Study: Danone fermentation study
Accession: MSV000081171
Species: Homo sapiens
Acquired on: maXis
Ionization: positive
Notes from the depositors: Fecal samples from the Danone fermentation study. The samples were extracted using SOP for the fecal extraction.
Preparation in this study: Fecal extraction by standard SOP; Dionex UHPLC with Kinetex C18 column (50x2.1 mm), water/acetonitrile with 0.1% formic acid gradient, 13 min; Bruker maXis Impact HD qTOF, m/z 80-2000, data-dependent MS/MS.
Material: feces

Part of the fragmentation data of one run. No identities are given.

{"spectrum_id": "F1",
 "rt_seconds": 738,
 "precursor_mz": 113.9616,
 "ions": [[90.947, 7134], [100.943, 1550], [108.945, 620], [108.959, 1886], [113.962, 10000]]}

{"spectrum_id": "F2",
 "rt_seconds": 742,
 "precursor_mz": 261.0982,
 "ions": [[87.041, 8753], [100.965, 7190], [123.113, 5940], [127.108, 6563], [148.966, 8437], [160.990, 8753], [167.016, 10000], [177.088, 6877], [179.001, 7500], [180.982, 6250], [214.938, 7500], [237.031, 6877], [237.950, 9063], [252.072, 5940]]}

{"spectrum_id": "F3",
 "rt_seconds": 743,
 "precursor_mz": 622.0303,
 "ions": [[105.041, 781], [162.954, 693], [225.939, 809], [261.104, 723], [288.937, 1069], [291.934, 781], [313.979, 867], [324.865, 983], [332.986, 723], [337.102, 1532], [384.776, 983], [393.982, 954], [421.954, 809], [452.326, 781], [471.968, 867], [499.847, 1011], [514.462, 1473], [523.949, 781], [541.859, 751], [558.017, 838], [602.469, 925], [622.027, 10000]]}

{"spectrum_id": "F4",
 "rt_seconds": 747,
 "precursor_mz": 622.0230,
 "ions": [[85.068, 1013], [105.030, 889], [164.981, 920], [216.895, 706], [270.989, 736], [290.925, 706], [292.132, 706], [301.989, 981], [331.958, 1013], [333.945, 736], [337.102, 1411], [339.110, 1104], [348.772, 828], [367.715, 981], [374.814, 706], [415.761, 767], [419.007, 798], [475.989, 1656], [540.005, 1902], [542.806, 1074], [605.219, 951], [622.029, 10000]]}

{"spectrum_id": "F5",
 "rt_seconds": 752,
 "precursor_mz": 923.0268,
 "ions": [[229.920, 1135], [245.933, 1195], [246.919, 801], [247.931, 2397], [250.910, 888], [256.960, 915], [299.928, 794], [319.931, 1188], [321.926, 2838], [341.933, 1215], [431.949, 708], [433.944, 1429], [453.944, 1316], [454.931, 1402], [523.957, 741], [545.960, 928], [565.960, 3952], [657.963, 1115], [677.977, 5360], [678.982, 1409], [789.990, 10000], [790.994, 1569]]}

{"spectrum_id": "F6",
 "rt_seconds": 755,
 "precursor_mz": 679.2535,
 "ions": [[337.108, 3662], [338.103, 859], [365.050, 424], [365.133, 10000], [366.135, 1520], [423.516, 424]]}

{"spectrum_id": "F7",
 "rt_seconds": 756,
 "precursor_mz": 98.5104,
 "ions": [[86.980, 567], [87.003, 7578], [88.007, 928], [88.025, 721], [90.945, 593], [96.009, 10000]]}

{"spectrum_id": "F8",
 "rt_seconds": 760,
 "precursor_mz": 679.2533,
 "ions": [[163.081, 482], [337.107, 4053], [338.109, 943], [339.110, 552], [365.135, 10000], [366.135, 2397], [485.084, 401], [519.904, 441]]}

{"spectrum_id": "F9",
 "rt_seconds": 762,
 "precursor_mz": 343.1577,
 "ions": [[105.032, 1134], [149.059, 418], [163.074, 10000], [164.079, 1417]]}

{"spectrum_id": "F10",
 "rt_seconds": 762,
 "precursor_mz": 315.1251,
 "ions": [[105.033, 1018], [149.059, 10000], [150.062, 1083]]}

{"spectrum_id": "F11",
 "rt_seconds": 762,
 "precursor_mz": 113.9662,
 "ions": [[90.946, 4827], [99.019, 885], [100.942, 2306], [108.958, 2467], [113.963, 10000]]}

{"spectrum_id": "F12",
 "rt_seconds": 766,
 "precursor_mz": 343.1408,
 "ions": [[105.032, 3379], [163.074, 10000], [164.077, 1401]]}

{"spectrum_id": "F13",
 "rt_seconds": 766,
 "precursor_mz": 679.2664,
 "ions": [[337.103, 5869], [338.107, 1266], [365.134, 10000], [366.145, 1259], [367.134, 605]]}

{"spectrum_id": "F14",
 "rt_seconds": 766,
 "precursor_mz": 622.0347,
 "ions": [[150.067, 833], [203.059, 1007], [242.997, 798], [243.945, 833], [247.929, 1354], [261.101, 1215], [285.167, 798], [292.843, 903], [304.871, 798], [337.096, 764], [352.947, 903], [365.134, 2153], [372.876, 1111], [437.726, 972], [482.952, 1077], [507.966, 1250], [530.966, 1042], [539.998, 2673], [543.909, 833], [559.421, 1215], [578.788, 903], [622.027, 10000]]}

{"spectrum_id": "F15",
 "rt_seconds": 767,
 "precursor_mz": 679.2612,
 "ions": [[336.990, 433], [337.107, 4236], [338.106, 1276], [365.095, 524], [365.136, 10000], [366.132, 1902], [367.144, 980], [484.786, 501], [584.736, 421]]}

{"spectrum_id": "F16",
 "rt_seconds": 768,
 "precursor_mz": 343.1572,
 "ions": [[105.031, 3120], [163.074, 10000], [164.078, 1462], [283.031, 446]]}

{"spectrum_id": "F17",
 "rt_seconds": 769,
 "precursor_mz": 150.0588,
 "ions": [[88.005, 730], [88.022, 730], [105.033, 10000], [118.945, 892], [146.033, 487]]}

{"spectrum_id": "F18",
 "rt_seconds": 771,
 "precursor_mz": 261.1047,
 "ions": [[83.037, 8710], [154.934, 8710], [198.956, 5806], [213.015, 7092], [218.069, 10000], [219.037, 5484], [220.933, 7092], [234.004, 9033], [235.007, 8388], [258.911, 7421]]}

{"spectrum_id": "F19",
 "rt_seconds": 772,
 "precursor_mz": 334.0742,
 "ions": [[105.031, 1094], [149.058, 10000], [150.060, 1730]]}

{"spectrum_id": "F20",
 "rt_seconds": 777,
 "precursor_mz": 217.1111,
 "ions": [[105.032, 10000], [106.034, 649], [131.002, 909], [148.988, 942], [150.013, 844], [160.990, 974], [161.917, 519], [162.008, 746], [169.958, 1006], [170.087, 1364], [171.013, 1169], [178.999, 812], [180.010, 1136], [188.924, 1136], [194.973, 942], [195.022, 1266], [195.054, 3408], [207.945, 746], [215.025, 1884]]}

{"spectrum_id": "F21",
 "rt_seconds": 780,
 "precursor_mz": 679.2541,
 "ions": [[223.062, 425], [311.061, 521], [337.107, 7476], [338.106, 2003], [364.161, 439], [365.137, 10000], [366.090, 631], [366.138, 2441], [451.023, 480], [467.881, 576], [472.875, 494]]}

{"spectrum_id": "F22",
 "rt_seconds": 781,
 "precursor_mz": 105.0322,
 "ions": [[77.037, 1707], [95.047, 1866], [105.033, 10000]]}

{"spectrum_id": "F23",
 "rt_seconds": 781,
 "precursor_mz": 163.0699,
 "ions": [[77.037, 991], [83.014, 991], [105.031, 10000], [106.034, 2342], [107.068, 1396], [116.970, 946], [132.956, 991], [133.986, 1126], [136.936, 946], [139.982, 1307], [160.075, 1486]]}

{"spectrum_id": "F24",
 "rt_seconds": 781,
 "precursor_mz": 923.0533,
 "ions": [[175.990, 832], [229.923, 1822], [245.935, 1150], [247.934, 2731], [250.909, 756], [299.931, 855], [319.933, 968], [320.919, 741], [321.927, 1785], [339.940, 749], [433.943, 1308], [453.945, 1202], [543.943, 711], [545.955, 998], [563.971, 719], [565.960, 4501], [566.959, 1052], [675.983, 741], [677.977, 7157], [678.973, 1521], [789.988, 10000], [790.997, 1324]]}
